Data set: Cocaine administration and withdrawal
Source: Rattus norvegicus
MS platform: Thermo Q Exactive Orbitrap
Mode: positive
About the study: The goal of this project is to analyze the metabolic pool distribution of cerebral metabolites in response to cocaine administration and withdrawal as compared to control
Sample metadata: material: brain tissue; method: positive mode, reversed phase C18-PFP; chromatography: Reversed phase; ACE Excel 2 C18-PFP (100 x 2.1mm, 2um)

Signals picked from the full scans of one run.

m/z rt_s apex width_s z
907.3 246 4.2e4 3 -
815.6 246 3.8e4 4 1
849.9 246 3.4e4 6 -
241.2 246 3.0e4 3 -
143.2 247 3.3e4 28 -
363.1 247 3.3e4 2 -
362.2 247 2.7e4 2 -
129.2 247 9.6e4 3 -
161.1 247 9.2e4 3 -
420.4 247 8.8e4 2 1
300.2 247 6.6e4 2 -
119.1 247 5.5e4 74 -
612.9 247 4.7e4 2 1
206.9 247 4.6e4 12 -
301.3 247 3.5e4 4 -
614.6 247 3.3e4 3 -
422.2 248 3.8e4 3 -
302.2 248 3.5e4 3 -
604.3 248 3.5e4 3 -
403.3 248 2.9e4 2 -
848.3 248 9.8e4 3 1
859.2 248 3.8e4 4 -
852.4 248 2.8e4 4 -
841.5 248 1.3e5 2 -
858.4 248 5.3e4 3 1
988.8 248 5.2e4 3 -
853.5 248 3.9e4 4 -
360.4 248 3.9e4 2 -
840.1 248 3.7e4 5 -
855.1 248 3.1e4 5 -
818.6 248 3.1e4 5 -
868.1 248 3.0e4 3 -
750.7 248 2.9e4 3 -
829.0 248 2.7e4 4 -
915.8 249 1.2e5 2 1
187.0 249 9.6e4 51 -
955.6 249 8.3e4 3 1
926.9 249 7.8e4 3 1
926.0 249 7.2e4 3 -
845.6 249 6.9e4 2 -
928.9 249 6.9e4 2 1
921.7 249 6.1e4 2 1
923.1 249 5.8e4 2 1
636.4 249 5.5e4 2 1
862.6 249 5.3e4 3 -
995.1 249 5.1e4 4 1
326.1 249 4.6e4 4 -
745.1 249 4.4e4 3 -
331.3 249 4.3e4 8 -
895.4 249 4.1e4 5 -
997.7 249 3.6e4 2 1
934.0 249 3.5e4 2 -
832.6 249 3.2e4 3 -
796.9 249 3.0e4 2 -
821.1 249 3.0e4 2 -
936.4 249 2.9e4 3 1
423.7 249 2.8e4 3 -
981.9 249 1.2e5 2 1
975.8 249 1.1e5 3 -
881.1 249 1.1e5 2 -
926.6 249 8.1e4 3 1
981.1 249 7.6e4 3 -
895.9 249 6.7e4 2 -
956.4 249 5.5e4 4 -
833.6 249 5.5e4 2 -
888.2 249 5.0e4 5 1
634.9 249 4.9e4 2 -
418.1 249 4.4e4 2 -
745.9 249 4.2e4 1 -
980.0 249 4.0e4 3 -
920.7 249 3.9e4 2 -
892.6 249 3.8e4 2 -
818.1 249 3.7e4 4 -
278.1 249 3.5e4 2 -
973.2 249 3.5e4 3 -
429.3 249 3.4e4 2 -
911.8 249 3.4e4 3 -
228.1 249 3.3e4 6 -
867.0 249 3.0e4 3 -
959.9 249 2.7e4 4 -
913.0 250 6.3e4 2 -
838.9 250 3.6e4 2 -
843.1 250 3.4e4 4 1
856.4 250 3.3e4 2 1
829.6 250 3.1e4 8 1
904.2 250 3.0e4 4 1
898.8 250 2.9e4 3 -
437.1 250 2.8e4 2 -
794.2 250 2.7e4 3 -
907.9 250 6.0e4 4 -
843.5 250 4.2e4 3 1
842.5 250 2.9e4 4 -
667.9 251 3.0e4 4 1
975.1 251 6.2e4 8 -
451.4 251 5.1e4 2 1
656.9 251 5.0e4 2 1
444.1 251 4.7e4 2 -
445.1 251 4.4e4 2 1
432.9 251 4.4e4 2 -
730.2 251 3.7e4 2 -
